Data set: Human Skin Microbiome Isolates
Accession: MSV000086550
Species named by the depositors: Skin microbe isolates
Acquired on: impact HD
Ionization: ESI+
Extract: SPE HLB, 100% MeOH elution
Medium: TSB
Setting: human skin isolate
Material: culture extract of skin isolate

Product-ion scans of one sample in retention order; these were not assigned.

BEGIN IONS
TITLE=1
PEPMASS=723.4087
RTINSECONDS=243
189.0669 100
283.0950 99
380.1532 74
255.0984 40
86.0639 37
171.0557 34
229.1397 28
120.0540 26
284.0987 23
70.0301 22
END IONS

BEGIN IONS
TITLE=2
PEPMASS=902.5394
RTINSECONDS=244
449.2342 100
902.5392 34
450.2378 28
341.2077 22
426.3006 18
318.1337 17
279.1577 16
171.0551 13
120.0531 9
313.2123 9
END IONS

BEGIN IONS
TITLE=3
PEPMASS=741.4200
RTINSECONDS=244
283.0956 100
380.1535 87
229.1398 47
255.1006 46
183.1285 38
263.1257 35
120.0537 34
211.1266 28
70.0301 25
86.0639 22
END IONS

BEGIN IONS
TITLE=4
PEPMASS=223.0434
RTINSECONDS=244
208.9934 100
190.9808 68
207.0135 64
130.9749 18
148.9888 18
210.9892 17
209.9931 13
192.9811 12
208.0153 12
169.0099 11
END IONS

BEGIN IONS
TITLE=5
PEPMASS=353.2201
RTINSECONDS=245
353.2212 100
254.1025 83
208.0932 81
193.0781 66
351.2045 48
259.1563 37
160.0903 18
209.0940 17
117.0276 12
130.9767 11
END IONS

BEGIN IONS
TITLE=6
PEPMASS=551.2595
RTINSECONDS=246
280.1316 100
308.1281 38
281.1350 27
549.3715 18
244.1147 16
229.1368 11
213.0483 8
211.1238 7
120.0520 7
296.0923 6
END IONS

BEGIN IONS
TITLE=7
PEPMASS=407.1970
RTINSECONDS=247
407.1970 100
351.1320 16
352.1367 3
244.0274 3
350.1231 2
216.0300 1
322.1263 1
245.0331 1
170.0321 1
263.0670 1
END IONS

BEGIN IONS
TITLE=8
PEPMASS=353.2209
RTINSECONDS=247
353.2218 100
254.1048 43
351.2044 41
208.0928 34
259.1534 18
148.9877 15
270.1693 14
130.9749 12
203.0894 12
183.0564 11
END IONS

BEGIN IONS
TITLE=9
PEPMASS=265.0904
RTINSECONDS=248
265.0907 100
130.9772 22
148.9887 13
132.9680 7
123.0517 7
98.9448 7
221.0527 7
166.9995 7
263.0930 5
92.9899 5
END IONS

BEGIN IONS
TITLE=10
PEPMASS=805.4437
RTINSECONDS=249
450.2663 100
533.3055 90
385.7054 56
421.2245 48
296.1849 45
183.0924 38
267.1432 35
337.1772 33
268.1511 32
367.2260 32
END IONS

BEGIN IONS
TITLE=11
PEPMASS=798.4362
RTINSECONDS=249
436.2495 100
282.1691 71
519.2891 61
268.1510 50
169.0748 46
266.1361 39
353.2095 35
351.1936 34
86.0637 29
337.1794 27
END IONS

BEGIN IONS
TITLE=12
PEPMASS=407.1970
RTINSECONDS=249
407.1961 100
351.1351 16
244.0238 13
405.2146 12
405.2525 11
120.0543 7
211.1270 6
105.0402 5
308.1114 5
335.0415 5
END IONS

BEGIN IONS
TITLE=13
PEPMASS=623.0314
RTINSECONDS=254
623.0324 100
540.0036 98
477.9850 34
558.0153 31
475.9896 24
393.9625 22
455.9829 20
415.9662 14
413.9707 13
331.9444 11
END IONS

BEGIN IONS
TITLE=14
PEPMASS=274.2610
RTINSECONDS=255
274.2614 100
256.2480 19
88.0452 14
102.0613 11
212.2201 8
106.0584 7
230.2308 6
257.2491 5
70.0290 4
105.0383 4
END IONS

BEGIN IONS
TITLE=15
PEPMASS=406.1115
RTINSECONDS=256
334.1233 100
406.1127 77
335.1260 36
362.1168 25
388.1004 16
361.1143 16
345.1173 10
403.2394 9
233.0529 9
360.1039 7
END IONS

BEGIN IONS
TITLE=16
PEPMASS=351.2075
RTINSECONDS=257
175.0907 100
148.9882 91
349.1940 88
351.2052 88
119.0584 86
227.0632 79
221.1018 76
133.0727 63
335.2115 61
130.9750 61
END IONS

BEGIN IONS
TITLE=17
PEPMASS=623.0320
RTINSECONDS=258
623.0312 100
540.0035 96
477.9847 35
558.0146 30
393.9636 20
455.9827 19
475.9890 18
413.9715 14
415.9658 13
331.9445 12
END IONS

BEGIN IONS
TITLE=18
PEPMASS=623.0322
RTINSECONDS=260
540.0033 100
623.0314 97
477.9856 37
558.0140 34
475.9883 24
393.9634 24
455.9821 22
413.9706 17
415.9660 15
331.9440 14
END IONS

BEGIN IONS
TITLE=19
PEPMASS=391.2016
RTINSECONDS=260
389.2122 100
391.2028 45
130.9734 7
171.0393 4
223.0783 4
239.9957 4
202.0905 3
282.1766 3
155.0497 3
135.0682 3
END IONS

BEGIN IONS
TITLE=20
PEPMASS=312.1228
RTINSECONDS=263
185.0508 100
167.0385 63
266.1138 54
213.0473 26
248.1039 16
186.0537 13
195.0351 9
267.1178 9
168.0426 7
295.0472 6
END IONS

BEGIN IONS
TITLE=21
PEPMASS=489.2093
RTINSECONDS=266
330.1134 100
331.1157 26
185.0493 26
280.1328 18
213.0489 15
358.1104 11
312.1008 8
167.0364 7
308.1284 6
281.1303 5
END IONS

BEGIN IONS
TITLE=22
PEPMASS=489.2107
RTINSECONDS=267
330.1143 100
331.1177 25
213.0463 22
280.1321 22
185.0510 17
167.0394 15
487.2964 13
129.0746 13
312.0999 9
358.1105 7
END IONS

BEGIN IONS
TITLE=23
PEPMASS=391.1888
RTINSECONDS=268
391.1877 100
374.1828 82
359.1606 39
211.0604 25
335.1206 25
375.1862 25
360.1638 11
389.2150 9
318.1151 9
227.0559 8
END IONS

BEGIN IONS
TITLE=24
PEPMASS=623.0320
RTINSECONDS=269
540.0038 100
623.0317 90
477.9853 41
558.0151 36
393.9634 25
475.9894 24
455.9834 21
413.9700 16
415.9675 15
331.9436 14
END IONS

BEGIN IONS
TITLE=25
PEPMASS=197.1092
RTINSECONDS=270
154.0500 100
98.0303 78
70.0300 45
124.0861 43
197.1086 28
169.1105 19
153.0433 16
141.1144 16
72.0461 15
92.9885 12
END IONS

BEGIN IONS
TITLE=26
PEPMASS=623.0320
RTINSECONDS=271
540.0033 100
623.0315 95
477.9857 38
558.0144 32
393.9629 23
475.9894 22
455.9817 20
413.9711 15
415.9663 14
331.9429 13
END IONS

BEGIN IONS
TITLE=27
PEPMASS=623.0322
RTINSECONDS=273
623.0325 100
540.0040 99
477.9857 37
558.0151 35
393.9639 20
475.9891 19
455.9835 17
415.9659 14
413.9699 11
331.9424 10
END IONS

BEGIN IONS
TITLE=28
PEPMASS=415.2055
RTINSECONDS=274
119.0578 100
135.0548 13
120.0612 11
107.0564 10
91.0220 6
133.0381 3
117.0422 2
END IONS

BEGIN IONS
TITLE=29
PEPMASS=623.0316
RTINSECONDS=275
623.0315 100
540.0041 95
477.9846 36
558.0138 27
393.9638 22
475.9897 20
455.9833 19
415.9668 13
413.9696 13
331.9439 12
END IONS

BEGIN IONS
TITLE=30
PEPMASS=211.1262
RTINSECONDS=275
154.0495 100
211.1262 82
98.0298 65
138.1020 63
70.0304 45
183.1294 45
114.0622 42
86.0631 24
155.0551 15
155.1308 12
END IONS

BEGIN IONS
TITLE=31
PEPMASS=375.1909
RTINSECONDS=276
375.1907 100
358.1875 95
343.1634 63
359.1902 26
211.0605 20
344.1662 17
319.1257 12
179.0315 8
302.1222 8
360.1879 6
END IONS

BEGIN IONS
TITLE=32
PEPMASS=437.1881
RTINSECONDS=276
397.1735 100
437.1876 86
415.1838 23
398.1758 22
399.1719 5
416.1877 4
303.1080 4
229.1373 3
END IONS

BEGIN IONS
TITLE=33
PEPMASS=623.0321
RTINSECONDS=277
540.0039 100
623.0314 98
477.9856 37
558.0147 34
475.9893 21
393.9630 21
455.9820 20
415.9677 14
413.9713 13
331.9442 11
END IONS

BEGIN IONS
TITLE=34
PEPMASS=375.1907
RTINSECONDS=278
375.1903 100
358.1873 95
343.1629 59
359.1903 25
211.0605 17
344.1672 15
319.1257 11
302.1216 7
179.0316 7
360.1873 6
END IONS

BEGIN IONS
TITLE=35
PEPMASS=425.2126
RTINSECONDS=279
266.1151 100
185.0506 24
267.1177 24
213.0481 18
248.1027 10
167.0378 8
280.1312 6
130.9756 5
195.0356 4
294.1118 3
END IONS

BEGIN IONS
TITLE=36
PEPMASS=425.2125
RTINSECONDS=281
266.1149 100
185.0502 24
267.1183 20
213.0480 19
248.1033 11
280.1317 11
167.0379 8
148.9878 6
130.9756 5
294.1109 4
END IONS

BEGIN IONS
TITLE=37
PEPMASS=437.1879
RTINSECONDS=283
437.1862 100
148.9872 15
229.1368 11
183.1311 10
86.0640 9
189.1469 8
303.1081 8
211.1263 7
115.0603 6
197.1093 6
END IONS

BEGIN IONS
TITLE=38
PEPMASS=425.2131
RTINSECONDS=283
130.9754 100
148.9884 80
166.9994 43
112.9624 33
266.1137 25
280.1306 24
185.0514 22
223.0295 21
389.1417 15
393.9584 15
END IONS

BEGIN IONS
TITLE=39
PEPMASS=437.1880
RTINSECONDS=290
280.1318 100
437.1893 26
213.0475 24
185.0495 16
281.1348 14
308.1280 8
212.0635 7
148.9894 7
167.0373 6
435.2637 6
END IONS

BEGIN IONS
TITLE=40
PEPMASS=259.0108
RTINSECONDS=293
130.9758 100
148.9874 50
167.0009 40
223.0302 11
112.9615 10
186.9683 5
98.9426 5
155.0361 5
166.9543 5
152.9830 5
END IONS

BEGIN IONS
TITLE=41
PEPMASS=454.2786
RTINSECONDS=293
255.2177 100
256.2205 20
130.9748 15
166.9539 12
223.0305 11
148.9867 9
140.0432 7
164.1074 7
184.9652 5
454.2719 5
END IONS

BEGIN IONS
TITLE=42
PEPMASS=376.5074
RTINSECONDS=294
255.2169 100
256.2189 23
223.0328 13
130.9754 12
374.3165 10
148.9872 8
167.0019 4
112.9622 3
257.2226 2
129.0778 2
END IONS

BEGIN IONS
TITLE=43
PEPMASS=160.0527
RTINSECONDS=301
130.0384 100
92.9883 36
160.0543 33
143.0509 22
132.0526 21
117.0310 14
130.9763 11
112.9634 11
83.9822 9
91.0243 8
END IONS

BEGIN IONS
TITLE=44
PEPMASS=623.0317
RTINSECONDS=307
540.0036 100
623.0319 91
477.9852 38
558.0151 33
475.9889 21
393.9644 21
455.9821 20
413.9692 14
331.9436 12
415.9657 12
END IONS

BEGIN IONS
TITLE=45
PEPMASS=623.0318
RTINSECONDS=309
540.0043 100
623.0317 96
477.9858 42
558.0151 35
475.9897 26
393.9630 25
455.9829 22
415.9663 17
413.9712 16
331.9434 14
END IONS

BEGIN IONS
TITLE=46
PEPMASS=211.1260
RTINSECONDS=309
98.0293 100
154.0495 78
211.1241 76
138.1020 50
70.0306 47
183.1275 30
86.0653 22
166.0994 19
114.0647 16
167.1311 13
END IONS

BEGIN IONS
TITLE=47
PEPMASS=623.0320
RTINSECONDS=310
540.0036 100
623.0316 97
477.9847 38
558.0139 33
475.9888 23
393.9644 22
455.9827 18
413.9704 15
415.9662 14
331.9444 12
END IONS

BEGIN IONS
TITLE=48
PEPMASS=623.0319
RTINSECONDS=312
540.0033 100
623.0311 82
477.9853 39
558.0148 30
393.9643 27
475.9910 22
455.9829 19
413.9707 17
415.9659 15
331.9430 12
END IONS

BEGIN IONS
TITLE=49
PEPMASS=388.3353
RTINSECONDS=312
283.2508 100
132.0767 66
284.2541 28
388.3352 20
114.0626 9
150.0891 8
130.9784 5
88.0444 5
133.0782 4
285.2597 4
END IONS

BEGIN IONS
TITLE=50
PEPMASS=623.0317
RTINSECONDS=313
540.0035 100
623.0319 94
477.9855 41
558.0146 33
393.9641 26
475.9889 23
455.9836 20
415.9666 15
413.9713 15
331.9431 13
END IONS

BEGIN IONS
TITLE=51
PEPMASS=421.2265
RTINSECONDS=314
421.2263 100
130.9756 61
321.1335 53
148.9880 52
221.0374 43
419.1781 36
146.9578 31
167.0012 15
100.9609 12
322.1468 12
END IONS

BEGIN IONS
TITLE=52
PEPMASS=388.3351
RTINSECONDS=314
283.2507 100
132.0759 77
284.2524 28
388.3310 20
130.9750 11
114.0627 8
150.0868 7
133.0770 6
88.0435 5
285.2579 4
END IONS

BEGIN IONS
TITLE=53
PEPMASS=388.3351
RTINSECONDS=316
283.2503 100
132.0758 54
284.2531 25
388.3333 14
130.9767 12
88.0426 6
225.0265 6
70.0300 6
114.0626 5
148.9889 5
END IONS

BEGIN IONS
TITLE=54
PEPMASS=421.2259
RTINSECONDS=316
130.9749 100
148.9878 97
421.2261 41
167.0019 41
321.1277 35
98.9441 27
393.9578 24
289.9295 24
419.2698 22
413.9703 18
END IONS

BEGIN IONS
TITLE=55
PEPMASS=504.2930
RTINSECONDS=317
283.2504 100
284.2548 16
504.2943 14
102.0616 8
380.3064 7
501.2566 4
142.0577 3
70.0295 3
390.1508 2
183.1304 2
END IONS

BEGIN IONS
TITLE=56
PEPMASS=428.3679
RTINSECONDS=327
309.2657 100
310.2706 27
428.3660 10
311.2722 5
135.0905 4
130.9755 3
197.1037 2
324.3104 2
END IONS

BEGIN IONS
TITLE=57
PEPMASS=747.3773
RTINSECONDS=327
747.3779 100
194.9795 5
449.1837 4
310.0946 4
END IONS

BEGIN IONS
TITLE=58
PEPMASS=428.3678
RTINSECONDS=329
309.2678 100
310.2722 24
148.9873 10
90.9467 5
135.0891 4
324.3152 4
311.2758 4
223.0410 3
81.0371 3
END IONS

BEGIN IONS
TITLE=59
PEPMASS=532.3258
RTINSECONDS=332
311.2842 100
532.3279 26
312.2866 19
102.0616 12
529.3439 11
70.0302 5
208.9475 4
194.9895 4
END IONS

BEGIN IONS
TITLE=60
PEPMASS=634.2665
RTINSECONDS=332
311.2831 100
510.2801 26
634.2664 23
204.0111 16
312.2880 15
368.3444 13
511.2832 10
369.3509 6
142.9125 4
512.2834 3
END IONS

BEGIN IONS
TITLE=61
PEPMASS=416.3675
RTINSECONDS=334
283.2509 100
284.2552 21
297.2673 12
130.9754 5
416.3635 4
119.0574 4
END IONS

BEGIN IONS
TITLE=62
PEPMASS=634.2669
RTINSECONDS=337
311.2823 100
510.2830 31
634.2629 28
312.2857 22
368.3384 14
511.2812 10
204.0098 7
142.9127 7
123.0156 6
369.3483 5
END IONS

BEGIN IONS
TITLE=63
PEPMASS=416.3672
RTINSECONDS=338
311.2836 100
132.0762 85
312.2868 37
416.3667 31
114.0626 14
88.0437 7
133.0792 7
150.0891 5
283.2474 4
95.0558 3
END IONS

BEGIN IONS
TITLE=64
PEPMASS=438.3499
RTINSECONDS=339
395.1587 100
438.3488 89
132.0764 69
396.1611 24
397.1584 6
398.2419 6
183.1263 5
211.1242 5
133.0761 4
326.1953 4
END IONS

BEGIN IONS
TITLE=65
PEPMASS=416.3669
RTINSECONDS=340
311.2831 100
132.0761 74
312.2862 32
416.3683 23
133.0804 11
114.0625 8
119.0570 5
313.2964 4
88.0450 3
END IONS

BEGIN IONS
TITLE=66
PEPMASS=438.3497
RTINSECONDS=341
395.1570 100
438.3513 45
132.0761 29
396.1616 24
229.1373 8
397.1654 7
398.2357 6
133.0833 5
86.0654 4
183.1300 4
END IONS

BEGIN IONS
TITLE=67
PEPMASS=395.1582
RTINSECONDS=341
395.1569 100
145.0746 4
END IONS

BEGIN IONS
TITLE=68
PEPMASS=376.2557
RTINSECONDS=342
145.0766 100
119.0578 73
159.0941 48
117.0417 28
146.0813 16
86.0277 16
131.0599 15
376.2561 11
160.0989 9
185.1133 7
END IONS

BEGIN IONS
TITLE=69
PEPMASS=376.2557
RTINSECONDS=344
145.0766 100
119.0582 68
159.0937 53
117.0420 22
131.0594 21
86.0275 19
146.0802 19
120.0606 8
376.2586 7
130.0523 6
END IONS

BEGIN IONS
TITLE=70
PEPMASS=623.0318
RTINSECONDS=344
623.0320 100
540.0037 99
477.9851 37
558.0143 28
393.9632 24
475.9894 23
455.9820 21
413.9720 16
415.9659 14
331.9445 10
END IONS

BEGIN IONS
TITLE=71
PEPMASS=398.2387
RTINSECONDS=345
398.2380 100
340.3565 3
END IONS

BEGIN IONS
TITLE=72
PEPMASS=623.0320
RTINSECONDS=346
540.0040 100
623.0306 91
477.9855 38
558.0145 27
393.9631 23
475.9897 21
455.9822 18
415.9650 13
413.9699 12
331.9435 11
END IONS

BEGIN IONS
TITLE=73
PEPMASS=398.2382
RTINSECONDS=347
398.2370 100
311.2851 8
396.2222 6
END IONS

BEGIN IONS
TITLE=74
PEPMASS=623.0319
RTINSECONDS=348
540.0036 100
623.0311 95
477.9849 37
558.0161 33
475.9893 20
455.9826 20
393.9645 20
415.9666 13
413.9717 13
331.9428 12
END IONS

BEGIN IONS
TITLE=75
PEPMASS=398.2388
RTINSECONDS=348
398.2397 100
311.2848 18
283.2526 7
119.0580 7
197.1127 6
END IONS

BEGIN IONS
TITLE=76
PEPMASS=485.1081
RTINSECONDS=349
485.1117 100
283.2524 11
END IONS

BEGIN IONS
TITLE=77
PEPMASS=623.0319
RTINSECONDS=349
540.0041 100
623.0317 91
477.9851 39
558.0150 32
475.9904 21
393.9639 20
455.9814 18
413.9709 14
415.9655 13
331.9438 12
END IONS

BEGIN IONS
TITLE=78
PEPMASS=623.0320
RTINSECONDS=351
540.0040 100
623.0321 98
477.9856 37
558.0146 32
475.9891 22
393.9640 20
455.9825 19
415.9674 15
413.9714 12
331.9440 10
END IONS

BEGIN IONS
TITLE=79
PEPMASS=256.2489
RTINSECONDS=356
256.2493 100
88.0442 11
102.0614 11
116.0794 5
74.0260 3
144.1151 3
200.1793 2
183.0330 2
172.1523 2
70.0294 2
END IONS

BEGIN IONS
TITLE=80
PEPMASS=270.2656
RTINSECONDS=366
270.2657 100
88.0424 11
102.0623 10
100.0453 5
END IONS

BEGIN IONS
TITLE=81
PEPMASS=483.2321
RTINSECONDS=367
483.2322 100
142.9135 79
481.3487 6
228.2122 5
END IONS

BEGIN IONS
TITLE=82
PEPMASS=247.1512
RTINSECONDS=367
124.0596 100
120.0537 25
148.0637 18
154.0500 15
107.0298 10
125.0625 4
70.0285 4
189.0934 4
END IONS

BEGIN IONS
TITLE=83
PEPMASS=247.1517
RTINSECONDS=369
124.0606 100
148.0612 23
154.0513 15
120.0531 14
189.0970 9
125.0632 9
98.0269 6
83.0260 6
107.0331 4
END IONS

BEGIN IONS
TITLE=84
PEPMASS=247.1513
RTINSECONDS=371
124.0596 100
120.0521 19
154.0514 17
148.0634 16
125.0625 9
98.0293 7
83.0281 6
189.0945 6
137.0455 5
107.0313 4
END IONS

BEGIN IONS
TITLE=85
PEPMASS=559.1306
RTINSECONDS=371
559.1272 100
283.2470 4
END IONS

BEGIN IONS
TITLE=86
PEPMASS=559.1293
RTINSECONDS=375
559.1279 100
86.0610 4
END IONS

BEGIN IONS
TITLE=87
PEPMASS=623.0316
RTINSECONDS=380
623.0312 100
540.0038 99
477.9845 38
558.0146 32
475.9890 20
393.9631 19
455.9835 17
413.9709 13
415.9664 12
331.9438 12
END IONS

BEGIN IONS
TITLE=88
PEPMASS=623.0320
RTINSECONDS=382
540.0045 100
623.0319 94
477.9861 39
558.0150 29
475.9887 21
393.9640 21
455.9825 18
415.9667 14
413.9706 12
331.9438 10
END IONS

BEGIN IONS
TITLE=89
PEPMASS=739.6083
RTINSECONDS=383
381.2900 100
599.5013 51
382.2900 28
600.5064 20
385.2243 9
306.2688 6
263.2236 6
565.5165 5
601.5040 5
644.0083 4
END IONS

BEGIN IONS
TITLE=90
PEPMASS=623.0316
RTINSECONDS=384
540.0040 100
623.0312 98
477.9854 36
558.0154 31
393.9639 20
455.9822 19
475.9894 18
413.9705 14
415.9660 13
541.0067 9
END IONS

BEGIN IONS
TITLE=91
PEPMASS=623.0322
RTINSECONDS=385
623.0318 100
540.0044 99
477.9864 41
558.0150 32
393.9626 24
475.9893 21
455.9821 19
415.9656 15
413.9721 14
331.9442 11
END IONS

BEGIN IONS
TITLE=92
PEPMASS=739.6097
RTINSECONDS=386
599.5027 100
381.2894 81
600.5078 36
382.2920 17
601.5104 15
337.2651 9
263.2231 8
385.2258 7
306.2676 7
194.9832 6
END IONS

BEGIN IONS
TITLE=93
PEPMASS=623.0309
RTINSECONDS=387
540.0036 100
623.0309 89
477.9848 39
558.0148 35
475.9894 22
393.9636 19
455.9823 17
415.9673 13
413.9705 13
331.9449 12
END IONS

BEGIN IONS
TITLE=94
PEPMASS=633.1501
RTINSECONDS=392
633.1495 100
357.0584 6
355.0594 3
437.1905 2
END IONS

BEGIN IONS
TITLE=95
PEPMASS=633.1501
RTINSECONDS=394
633.1513 100
223.0452 4
356.0647 3
301.0520 3
357.0617 3
355.0621 3
358.0581 2
286.9913 2
184.8645 1
284.9941 1
END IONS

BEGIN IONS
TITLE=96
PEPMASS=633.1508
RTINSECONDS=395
633.1485 100
357.0599 4
355.0630 3
301.0443 3
286.9970 3
358.0576 3
225.0412 2
223.0470 2
299.0500 2
356.0595 2
END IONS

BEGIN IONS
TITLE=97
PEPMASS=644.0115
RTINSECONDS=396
283.2511 100
311.2823 36
284.2515 32
642.4232 32
640.5911 21
255.2179 18
312.2850 10
641.5940 8
641.3333 6
END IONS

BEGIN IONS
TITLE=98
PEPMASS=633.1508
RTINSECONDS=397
633.1498 100
357.0599 8
355.0597 3
300.0522 3
361.0145 3
356.0607 3
359.0186 2
223.0458 2
225.0425 2
73.0132 2
END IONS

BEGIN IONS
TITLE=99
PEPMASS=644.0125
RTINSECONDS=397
283.2508 100
642.4245 67
255.2171 35
311.2854 27
284.2564 27
640.5843 15
641.5919 13
256.2191 9
644.0143 6
312.2851 6
END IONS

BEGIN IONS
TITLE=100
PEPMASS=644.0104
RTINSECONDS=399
642.4243 100
283.2505 96
255.2172 30
311.2839 28
284.2536 24
641.5842 8
640.5804 7
644.0136 7
256.2218 6
184.8664 4
END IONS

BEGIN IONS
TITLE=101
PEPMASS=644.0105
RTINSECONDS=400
283.2516 100
642.4246 87
255.2184 28
311.2818 27
284.2542 25
640.5942 19
641.5908 15
256.2246 8
641.3952 6
641.3325 5
END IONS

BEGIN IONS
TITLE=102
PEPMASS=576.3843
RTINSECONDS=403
576.3833 100
574.4498 3
END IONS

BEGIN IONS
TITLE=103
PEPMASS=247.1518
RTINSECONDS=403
124.0597 100
120.0521 19
148.0628 19
125.0627 13
154.0490 11
107.0312 10
189.0937 8
165.0896 7
83.0266 6
98.0319 6
END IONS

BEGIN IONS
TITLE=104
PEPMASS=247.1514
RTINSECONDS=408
124.0601 100
148.0632 20
120.0529 10
107.0308 9
154.0503 8
165.0900 6
125.0643 5
83.0265 4
245.1110 2
END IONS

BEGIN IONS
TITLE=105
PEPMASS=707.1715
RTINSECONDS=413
707.1705 100
356.0639 5
355.0646 5
359.0234 3
299.0517 3
284.9950 3
311.2858 2
357.0602 2
358.0597 2
286.9968 2
END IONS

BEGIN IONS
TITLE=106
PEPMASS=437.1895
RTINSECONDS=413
437.1867 100
184.8676 14
229.1359 13
326.2016 6
70.0320 6
183.1254 5
435.2151 5
END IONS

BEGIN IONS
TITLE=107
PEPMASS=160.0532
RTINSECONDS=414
130.0384 100
160.0543 25
132.0545 20
115.0266 18
143.0471 14
117.0289 13
131.0465 8
103.0245 7
116.0248 5
END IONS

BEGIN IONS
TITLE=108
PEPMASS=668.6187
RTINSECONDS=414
283.2507 100
311.2836 100
312.2848 26
359.0195 25
668.6178 25
284.2541 17
167.0331 12
360.0193 9
239.0780 8
341.0075 7
END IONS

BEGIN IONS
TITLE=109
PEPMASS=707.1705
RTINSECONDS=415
707.1702 100
357.0612 4
355.0624 4
356.0602 3
223.0484 2
299.0485 2
286.9957 1
431.0849 1
373.0904 1
372.0902 1
END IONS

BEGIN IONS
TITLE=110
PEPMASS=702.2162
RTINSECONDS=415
355.0598 100
299.0484 60
284.9987 43
223.0469 40
359.0205 39
356.0628 37
281.0399 20
357.0598 17
371.0956 15
360.0215 15
END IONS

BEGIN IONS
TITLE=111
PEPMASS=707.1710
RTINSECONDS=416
707.1709 100
357.0588 8
356.0633 4
299.0518 3
361.0171 3
223.0464 2
355.0606 2
431.0782 2
225.0440 2
301.0484 2
END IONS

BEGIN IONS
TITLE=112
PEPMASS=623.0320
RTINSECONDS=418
540.0040 100
623.0322 96
477.9858 36
558.0159 34
393.9633 21
475.9894 20
455.9822 18
413.9700 13
415.9665 12
541.0054 11
END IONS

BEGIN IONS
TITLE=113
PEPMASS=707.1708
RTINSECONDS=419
707.1708 100
607.3900 7
537.4810 7
495.2592 6
184.8661 5
551.3179 5
705.5276 5
158.9387 5
284.7967 4
196.9742 4
END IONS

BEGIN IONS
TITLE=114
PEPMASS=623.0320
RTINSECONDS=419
540.0037 100
623.0320 100
477.9857 39
558.0154 32
475.9901 22
393.9635 19
455.9829 18
413.9707 13
415.9660 12
331.9446 10
END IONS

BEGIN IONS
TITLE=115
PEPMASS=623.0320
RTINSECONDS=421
540.0039 100
623.0319 92
477.9855 35
558.0143 30
393.9632 22
475.9888 19
455.9827 18
413.9698 15
415.9659 13
331.9432 12
END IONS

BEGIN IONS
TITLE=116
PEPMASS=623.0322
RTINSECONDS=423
540.0041 100
623.0317 97
477.9842 34
558.0150 30
455.9820 19
393.9634 19
475.9889 18
415.9670 14
413.9697 13
331.9438 11
END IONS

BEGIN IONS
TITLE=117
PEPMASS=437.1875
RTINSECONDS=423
437.1878 100
435.3784 41
183.1291 10
184.8661 9
267.0988 9
229.1406 8
435.2645 8
84.0466 6
END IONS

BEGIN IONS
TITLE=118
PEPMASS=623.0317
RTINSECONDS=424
540.0042 100
623.0323 92
477.9857 35
558.0142 28
393.9637 23
475.9904 21
455.9839 18
415.9666 13
413.9703 12
331.9440 11
END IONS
